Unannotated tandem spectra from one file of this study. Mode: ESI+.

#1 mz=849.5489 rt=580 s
50-100%:
102.069, 105.070, 133.085, 145.124, 146.120, 195.126, 849.555
10-50%:
133.089, 271.209, 337.237

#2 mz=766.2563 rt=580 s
50-100%:
101.098, 133.089, 145.124
10-50%:
103.076, 117.093, 133.087, 133.091, 145.123, 145.126, 147.103

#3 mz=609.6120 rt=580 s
50-100%:
101.096, 101.098, 133.089
10-50%:
101.099, 103.076, 103.079, 133.087, 133.091, 145.124, 145.126

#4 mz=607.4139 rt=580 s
50-100%:
101.098, 101.101, 103.076, 103.079, 131.109, 133.087, 133.089, 145.124, 145.126, 449.987

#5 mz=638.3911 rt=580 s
50-100%:
124.086, 189.151, 311.189, 316.225, 421.243, 470.304, 498.366, 550.372, 618.006, 621.365

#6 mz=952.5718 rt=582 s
50-100%:
105.070, 105.072, 133.087, 133.089
10-50%:
105.069, 105.074, 131.071, 133.085, 177.115, 177.117

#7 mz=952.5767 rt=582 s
50-100%:
105.070, 133.087, 952.582
10-50%:
101.098, 105.072, 133.089, 133.091, 168.105, 177.115, 952.587

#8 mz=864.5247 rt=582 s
50-100%:
105.070, 105.072, 864.521
10-50%:
105.069, 105.074, 131.087, 133.089, 133.091, 864.526, 864.530

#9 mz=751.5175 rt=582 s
50-100%:
751.517, 751.522
10-50%:
99.084, 389.774, 594.802, 751.513, 751.526
0-10%:
106.053, 549.334, 749.582

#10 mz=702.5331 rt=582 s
50-100%:
702.541
10-50%:
133.087, 133.089, 177.115, 702.536
0-10%:
131.071, 503.303, 503.307, 503.310, 503.314

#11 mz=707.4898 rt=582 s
50-100%:
707.496
10-50%:
707.488, 707.492, 707.500
0-10%:
162.113, 504.314, 523.013, 577.453, 705.539, 705.551

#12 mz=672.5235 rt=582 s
50-100%:
103.041
10-50%:
133.089, 171.141, 351.203, 475.265, 655.461, 670.499, 672.514, 672.526
0-10%:
507.246

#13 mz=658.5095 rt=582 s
50-100%:
658.511
10-50%:
133.089, 459.286
0-10%:
177.113, 195.128, 265.076, 407.218, 459.340, 460.289, 641.497

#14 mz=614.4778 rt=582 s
50-100%:
614.487
10-50%:
133.087, 415.255
0-10%:
177.115, 221.142, 265.168, 416.257, 416.263, 597.457, 597.468

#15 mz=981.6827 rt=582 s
50-100%:
101.096, 101.098, 103.078, 109.080, 125.089, 133.089, 145.124, 177.115
10-50%:
147.102, 981.680

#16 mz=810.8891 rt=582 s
50-100%:
133.087, 133.089, 145.124
10-50%:
101.098, 103.079, 117.093, 129.094, 147.103, 189.151, 308.230

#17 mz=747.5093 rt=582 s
50-100%:
101.098, 103.076, 133.087, 133.089, 145.124, 145.126
10-50%:
99.082, 133.091, 145.123, 147.103

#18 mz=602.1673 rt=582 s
50-100%:
133.087
10-50%:
101.096, 101.098, 103.078, 109.075, 129.094, 133.089, 177.117, 189.151, 354.992

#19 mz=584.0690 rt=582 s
50-100%:
101.096, 133.087, 145.124
10-50%:
101.098, 101.099, 133.089, 179.118, 189.151, 189.153, 322.735

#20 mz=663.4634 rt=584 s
50-100%:
663.463, 663.467
10-50%:
663.459, 663.472
0-10%:
133.089, 387.295, 528.291, 604.371, 661.515

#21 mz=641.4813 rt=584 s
50-100%:
459.283, 459.286
10-50%:
133.087, 133.089, 177.113, 177.117, 459.276, 459.279, 460.282, 460.286

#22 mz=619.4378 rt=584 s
50-100%:
619.440
10-50%:
619.437, 619.444
0-10%:
217.123, 585.340, 604.414, 617.389, 617.483, 617.495, 617.499

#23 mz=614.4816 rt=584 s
50-100%:
415.258, 614.487
10-50%:
133.087, 133.089, 415.252, 614.483
0-10%:
131.069, 134.092, 597.461, 597.468

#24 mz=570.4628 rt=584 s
50-100%:
371.231, 570.460
10-50%:
133.089, 372.233
0-10%:
177.113, 553.431

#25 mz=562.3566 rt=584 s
50-100%:
471.264, 472.273, 513.311
10-50%:
412.246, 470.242, 471.257, 471.260, 513.315, 514.318, 515.318

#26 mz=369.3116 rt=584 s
50-100%:
114.057
10-50%:
131.082, 369.315
0-10%:
95.084, 95.090, 113.073, 115.063, 116.064, 133.067

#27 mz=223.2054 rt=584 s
50-100%:
223.208
10-50%:
95.087, 97.066, 97.102, 109.067, 125.098, 125.100, 125.102, 223.203, 223.206

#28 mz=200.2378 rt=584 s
50-100%:
200.239, 200.241
10-50%:
200.236
0-10%:
116.146

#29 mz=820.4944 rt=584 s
50-100%:
105.072, 133.089
10-50%:
101.099, 105.070, 124.084, 133.087, 145.126, 820.486, 820.500, 820.504

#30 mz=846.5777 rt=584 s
50-100%:
133.087
10-50%:
101.099, 103.079, 133.083, 145.124, 145.126, 149.100, 173.119, 178.117, 221.133

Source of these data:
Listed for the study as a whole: Penicillium atramentosum, Vibrio cholerae O1 biovar El Tor
Acquired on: timsTOF fleX
Preparation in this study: LC-TIMS-MS/MS and MALDI-TIMS-qTOF imaging on a timsTOF fleX; samples at 1 mg/mL in methanol.
Sample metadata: method: timsTOF fleX
Dataset: TIMSCONVERT Raw Data LC-TIMS-MS/MS MALDI-TIMS-qTOF-DD MAALDI-TIMS-qTOF-IMS
Keywords: timsconvert, penicillium, vibrio cholerae
